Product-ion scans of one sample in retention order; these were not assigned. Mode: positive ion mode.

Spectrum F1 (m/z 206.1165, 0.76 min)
[105.0394, 528] [106.0655, 521] [107.0481, 680] [107.0739, 1847] [117.0578, 551] [120.0794, 1301] [132.0786, 1512] [133.0819, 481] [134.0596, 6108] [134.0933, 475] [142.0672, 457] [146.0577, 662] [146.0975, 961] [147.0700, 797] [148.0756, 9999] [149.0822, 1730] [150.0899, 979] [160.0772, 721] [162.0885, 1518] [176.0714, 721] [176.1052, 657] [204.0642, 891] [204.1011, 844] [206.1171, 5912]

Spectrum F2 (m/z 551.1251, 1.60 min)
[163.0384, 9999] [164.0432, 857] [195.0881, 2663] [197.1280, 1899]

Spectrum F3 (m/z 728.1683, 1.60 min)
[163.0383, 6313] [164.0391, 732] [215.0537, 1362] [355.1018, 652] [359.0711, 428] [377.0843, 9999] [378.0891, 917]

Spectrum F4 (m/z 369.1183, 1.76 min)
[117.0320, 670] [135.0434, 539] [136.0393, 403] [145.0269, 4775] [149.0580, 698] [163.0388, 2583] [177.0540, 9999] [178.0572, 1307] [192.0896, 684]

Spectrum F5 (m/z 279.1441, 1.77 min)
[108.0814, 449] [125.0733, 842] [149.0212, 1360] [151.0867, 9999] [152.0876, 1104] [279.1461, 712]

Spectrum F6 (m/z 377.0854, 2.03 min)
[138.0615, 914] [163.0377, 889] [182.0804, 506] [195.0868, 9999] [196.0916, 603] [197.0442, 862] [215.0496, 1452] [359.0717, 545] [377.0864, 6840]

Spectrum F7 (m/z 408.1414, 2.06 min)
[138.0655, 1025] [144.0371, 2223] [149.0785, 655] [153.0410, 1269] [166.0453, 1885] [175.0493, 1686] [187.0432, 440] [194.0780, 1628] [195.0578, 890] [195.0866, 3034] [196.0468, 1048] [201.0718, 567] [204.0613, 3127] [210.0785, 1089] [214.0596, 417] [217.0694, 4013] [223.0663, 1611] [232.0717, 9960] [235.0809, 1322] [241.0770, 9999] [242.0771, 428] [251.0451, 454] [255.0357, 469] [269.0568, 1101] [273.0506, 933] [287.0630, 1296] [320.1064, 2622]

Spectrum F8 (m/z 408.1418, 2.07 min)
[138.0656, 782] [144.0363, 1396] [149.0826, 594] [153.0419, 1390] [166.0461, 2602] [175.0498, 1371] [194.0792, 1163] [195.0567, 920] [195.0869, 3105] [196.0465, 561] [201.0698, 688] [204.0618, 2529] [210.0765, 963] [217.0692, 4502] [218.0706, 497] [223.0675, 1512] [232.0715, 9154] [234.0677, 441] [235.0780, 1171] [241.0771, 9999] [251.0468, 579] [255.0370, 404] [269.0570, 970] [273.0461, 508] [287.0663, 1466] [320.1058, 2956]

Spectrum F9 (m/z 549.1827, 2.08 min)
[138.0658, 557] [163.0388, 2514] [195.0874, 9999] [196.0903, 1122]

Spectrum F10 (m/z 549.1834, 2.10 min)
[138.0658, 484] [163.0387, 2412] [195.0875, 9999] [196.0903, 1078]

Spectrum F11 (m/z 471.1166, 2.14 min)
[84.9598, 1850] [102.9699, 463] [117.0344, 676] [135.0434, 1771] [138.0627, 617] [145.0302, 1144] [163.0382, 9999] [164.0431, 1053] [189.0034, 425] [195.0876, 7157] [196.0917, 776] [203.0231, 596] [213.0070, 617] [231.0181, 814] [249.0247, 1000] [255.0150, 995] [267.0381, 862] [273.0295, 2005] [277.0689, 596] [279.0430, 888] [297.0488, 2915] [315.0609, 3786] [316.0640, 495] [341.0560, 452] [351.0396, 404] [387.0510, 431] [393.0479, 622] [411.0609, 1048] [429.0719, 1329] [447.0846, 532] [469.1598, 479]

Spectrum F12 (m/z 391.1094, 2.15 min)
[138.0657, 1792] [163.0387, 739] [195.0876, 9999] [196.0907, 1117]

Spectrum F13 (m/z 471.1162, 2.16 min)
[84.9598, 1409] [135.0422, 1069] [138.0635, 839] [145.0243, 1107] [163.0393, 9999] [164.0400, 1047] [185.0102, 444] [195.0870, 7114] [196.0891, 680] [231.0155, 724] [249.0298, 636] [255.0162, 559] [273.0267, 1924] [279.0430, 504] [297.0518, 2932] [315.0601, 2593] [351.0374, 455] [393.0481, 493] [411.0547, 1211] [429.0753, 1277]

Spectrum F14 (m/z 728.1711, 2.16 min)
[163.0387, 2993] [195.0873, 469] [377.0849, 9999] [378.0881, 1023]

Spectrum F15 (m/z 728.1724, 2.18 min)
[163.0392, 2990] [195.0875, 695] [377.0846, 9999] [378.0881, 1250]

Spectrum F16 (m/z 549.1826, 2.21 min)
[138.0667, 488] [163.0389, 3371] [195.0875, 9999] [196.0896, 1068]

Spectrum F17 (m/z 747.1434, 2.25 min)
[163.0399, 2250] [164.0426, 640] [177.0534, 1234] [197.0405, 875] [199.0386, 1639] [215.0529, 1704] [373.0888, 1052] [377.0840, 5107] [378.0873, 1351] [391.1016, 9999] [392.1021, 1286] [393.0468, 535] [393.1119, 587] [394.1493, 564] [411.0616, 1334] [429.0695, 1950] [573.0956, 488] [729.1229, 458] [747.1438, 1957]

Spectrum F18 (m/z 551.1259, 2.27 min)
[135.0450, 492] [138.0638, 403] [145.0284, 488] [163.0389, 6254] [195.0877, 9999] [196.0886, 1021]

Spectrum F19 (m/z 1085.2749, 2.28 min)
[163.0384, 1245] [377.0844, 9999] [378.0898, 1953]

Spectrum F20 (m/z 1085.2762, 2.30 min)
[163.0391, 1498] [377.0845, 9999] [378.0860, 1886]

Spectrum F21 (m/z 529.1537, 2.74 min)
[135.0443, 1338] [145.0280, 923] [163.0389, 9999] [164.0416, 1639] [191.0708, 810] [195.0875, 6933] [527.1507, 615] [527.2192, 509]

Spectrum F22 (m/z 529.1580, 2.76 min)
[135.0442, 871] [145.0253, 1294] [163.0384, 9999] [164.0405, 670] [195.0878, 5087] [510.1854, 509] [526.2061, 643] [527.1537, 737]

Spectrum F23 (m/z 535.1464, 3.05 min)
[137.0240, 3447] [139.0432, 467] [163.0399, 1466] [167.0826, 1510] [187.0388, 520] [191.0304, 495] [215.0347, 3203] [251.0701, 528] [255.0634, 986] [265.0503, 1485] [266.0529, 451] [283.0610, 9999] [284.0631, 2749] [299.0555, 2265] [300.0590, 459] [301.0716, 706] [309.0985, 438] [315.0930, 426] [325.0704, 8451] [326.0738, 1859] [327.0751, 544] [341.0638, 2103] [532.1977, 564] [532.2324, 710] [533.1625, 438] [533.2176, 853]

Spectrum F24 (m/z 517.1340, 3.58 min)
[86.0979, 635] [110.0699, 973] [135.0449, 849] [137.0216, 1443] [145.0276, 1008] [163.0382, 9999] [164.0416, 1200] [177.0542, 1152] [179.0806, 594] [189.0538, 807] [207.1138, 621] [215.0379, 807] [227.0835, 939] [232.0947, 635] [233.1678, 787] [237.0554, 1422] [241.0513, 2084] [255.0646, 2353] [258.1103, 856] [265.0504, 4079] [266.0522, 807] [267.0619, 649] [281.0426, 787] [283.0601, 8793] [284.0653, 959] [299.0563, 1187] [300.0662, 980] [301.1085, 649] [309.1192, 594] [319.1252, 594] [325.0655, 1677] [341.0649, 828] [498.2257, 628] [514.1561, 821] [514.2139, 1332] [515.2139, 1925]

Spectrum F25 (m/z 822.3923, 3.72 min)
[110.0712, 1150] [155.0916, 1345] [156.0772, 2036] [159.0882, 783] [163.0371, 575] [177.0553, 495] [240.0979, 923] [258.1102, 520] [324.1420, 820] [325.1303, 593] [338.1406, 489] [339.1057, 660] [340.1630, 563] [341.1716, 746] [342.1559, 2464] [343.0809, 685] [343.1535, 740] [351.1267, 648] [368.1578, 4777] [369.1472, 2171] [453.2491, 1229] [454.2368, 746] [455.2479, 612] [481.2400, 1138] [482.2340, 1205] [505.2398, 2580] [506.2458, 777] [507.2451, 477] [560.2527, 477] [667.3185, 759] [668.3066, 550] [819.2680, 569] [819.3434, 1125] [820.3223, 1223] [820.3682, 1382] [822.3915, 9999]

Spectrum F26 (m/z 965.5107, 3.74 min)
[229.1218, 405] [239.1797, 682] [285.1850, 9999] [286.1882, 2110] [303.1952, 4458] [304.1991, 870]

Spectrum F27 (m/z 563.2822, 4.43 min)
[86.0978, 1921] [120.0803, 1224] [136.0744, 881] [145.0242, 609] [155.1196, 1461] [163.0379, 970] [183.1122, 5317] [191.0760, 544] [197.1281, 9999] [198.1344, 1449] [207.1108, 656] [211.1082, 1844] [217.0968, 544] [225.1239, 4902] [228.1375, 1389] [233.1293, 757] [244.1323, 591] [274.1158, 674] [282.1123, 562] [285.1904, 627] [296.1613, 526] [296.2029, 1272] [306.1599, 727] [316.0876, 526] [339.1649, 2259] [392.2164, 934] [407.2261, 2193] [408.2350, 544] [452.2520, 2170] [453.2557, 603] [560.1877, 591] [560.2642, 526] [561.1721, 615] [561.2206, 940] [561.2535, 1141] [561.2941, 1058]

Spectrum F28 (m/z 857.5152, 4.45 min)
[86.0973, 626] [163.0376, 1306] [164.0420, 632] [195.0884, 531] [205.0980, 990] [318.1472, 757] [331.1352, 513] [517.1628, 483] [726.4321, 525] [841.3544, 513] [854.3352, 936] [854.3850, 668] [854.4492, 578] [855.3112, 972] [855.4271, 930] [857.5137, 9999]

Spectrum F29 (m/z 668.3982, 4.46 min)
[86.0970, 2284] [87.0996, 433] [157.1326, 464] [163.0368, 871] [177.0565, 428] [199.1798, 806] [227.1776, 690] [241.0811, 878] [244.2010, 493] [284.1249, 643] [312.1184, 3906] [313.1211, 811] [397.2087, 8046] [398.2108, 1815] [425.2034, 9999] [426.2081, 2690] [510.2937, 731] [538.2862, 3781] [539.2849, 1087] [540.2912, 402] [651.3734, 469] [666.2469, 521] [666.3388, 442]

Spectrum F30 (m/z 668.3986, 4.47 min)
[86.0977, 3193] [110.0704, 476] [120.0798, 585] [136.0776, 622] [163.0394, 1276] [164.0403, 476] [175.0405, 465] [177.0517, 486] [183.1481, 491] [199.1799, 873] [213.0873, 455] [215.0683, 434] [219.1158, 538] [227.1788, 993] [241.0824, 846] [284.1264, 1255] [312.1198, 3967] [313.1202, 826] [397.2105, 7900] [398.2115, 2159] [425.2032, 9999] [426.2043, 2247] [430.1542, 418] [455.1504, 643] [480.1615, 418] [510.2763, 716] [511.2996, 606] [538.2897, 3972] [539.2975, 946] [651.3742, 570] [652.2211, 559] [665.2242, 596] [665.2686, 460] [665.3317, 580] [666.2613, 1019] [666.3322, 1014]

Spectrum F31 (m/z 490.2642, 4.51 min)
[85.0289, 460] [120.0790, 468] [137.0595, 583] [147.0440, 7358] [148.0491, 704] [149.0576, 836] [161.0592, 485] [163.0371, 460] [219.1490, 609] [235.1138, 457] [237.1258, 457] [249.1282, 537] [251.1368, 477] [255.1363, 468] [267.1395, 425] [279.1294, 454] [293.1556, 1747] [311.1648, 3864] [312.1667, 615] [329.1743, 9999] [330.1768, 1730] [392.2155, 1000] [488.1992, 529] [490.2649, 3144]

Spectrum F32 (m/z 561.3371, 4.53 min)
[81.0356, 357] [136.0735, 705] [144.1003, 365] [147.0456, 464] [154.1230, 430] [163.0386, 554] [165.1015, 395] [172.1086, 443] [173.0906, 404] [197.1327, 795] [219.1530, 357] [227.1159, 387] [233.1268, 757] [244.1268, 438] [245.1104, 365] [261.1240, 662] [261.1625, 430] [268.1033, 438] [269.0793, 447] [298.1060, 413] [299.0905, 408] [303.1276, 430] [305.1649, 352] [315.1028, 365] [320.1163, 348] [324.1359, 408] [366.1753, 344] [368.1494, 443] [392.2233, 443] [517.2612, 529] [558.1567, 473] [558.2009, 873] [559.2342, 1230] [559.3017, 499] [561.3358, 9999]

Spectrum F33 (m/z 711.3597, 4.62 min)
[85.0659, 1953] [127.0391, 2700] [145.0481, 1612] [169.0865, 725] [202.0853, 403] [211.0956, 1335] [229.1070, 2104] [239.1790, 503] [247.1173, 9999] [248.1201, 1198] [285.1846, 1723] [286.1866, 488] [708.2699, 706] [708.3788, 414] [709.2277, 451] [709.2530, 529] [709.3568, 984]

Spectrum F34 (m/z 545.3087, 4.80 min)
[136.0723, 404] [151.1226, 2829] [179.1209, 493] [191.0672, 815] [207.1121, 9999] [208.1145, 1327] [211.1434, 467] [226.1198, 5668] [227.1176, 1131] [339.2021, 1698] [340.2025, 504] [542.2142, 404] [543.1919, 526] [543.2452, 489]

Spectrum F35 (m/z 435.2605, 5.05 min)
[116.0701, 465] [151.1233, 3974] [179.1180, 1110] [207.1126, 9999] [208.1140, 1584] [229.1555, 809] [292.2025, 635] [335.1936, 1280]

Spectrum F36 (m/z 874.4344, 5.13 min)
[120.0803, 2499] [151.0725, 429] [155.0816, 424] [163.0402, 420] [213.1599, 2025] [227.1746, 1085] [320.1582, 1723] [321.1687, 483] [326.2437, 2927] [327.2471, 976] [340.2622, 1035] [344.1665, 447] [372.1903, 1582] [390.1649, 9999] [391.1675, 1974] [411.3321, 834] [433.2462, 688] [439.3271, 4292] [440.3322, 1044] [453.3470, 670] [507.3838, 420] [552.4117, 2079] [553.4136, 693] [871.3715, 493] [872.3940, 520] [872.5704, 908]

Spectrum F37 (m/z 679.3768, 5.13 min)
[81.0338, 460] [163.0401, 460] [394.1967, 539] [494.2693, 627] [676.2337, 568] [677.2140, 465] [677.3026, 701] [677.3644, 921] [679.3808, 9999]

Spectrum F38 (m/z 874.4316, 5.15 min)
[86.0971, 1149] [120.0812, 2502] [156.0803, 508] [181.0942, 515] [213.1581, 1551] [326.2513, 838] [340.2563, 607] [344.1527, 851] [372.1573, 1894] [372.1870, 1420] [373.1942, 858] [390.1649, 9999] [391.1691, 1722] [439.3352, 1116] [464.2117, 627] [486.2765, 832] [527.2462, 528] [871.3365, 548] [871.4274, 607] [872.3849, 574] [874.4340, 607]

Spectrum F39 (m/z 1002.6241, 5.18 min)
[120.0816, 94] [211.1443, 104] [310.2116, 90] [362.2418, 94] [390.2372, 245] [391.2429, 95] [489.3088, 302] [490.3132, 188] [493.2986, 122] [572.3519, 348] [588.3347, 94] [590.3580, 289] [591.3594, 108] [663.4092, 130] [671.4168, 254] [672.4376, 98] [689.4220, 345] [690.4242, 137] [758.4552, 172] [760.4668, 535] [761.4570, 211] [871.5315, 125] [873.5400, 282] [999.3840, 110] [999.4623, 146] [999.5424, 99] [1000.5018, 94] [1002.6241, 9999]

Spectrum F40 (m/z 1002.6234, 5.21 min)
[590.3583, 503] [760.4637, 637] [873.5562, 540] [999.5746, 558] [1000.4597, 649] [1002.6230, 9999]

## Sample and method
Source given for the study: food metagenome
MS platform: maXis
Sample: method: C18 reversed-phase UHPLC, maXis Impact, positive mode; extract: ethanol; material: coffee
Data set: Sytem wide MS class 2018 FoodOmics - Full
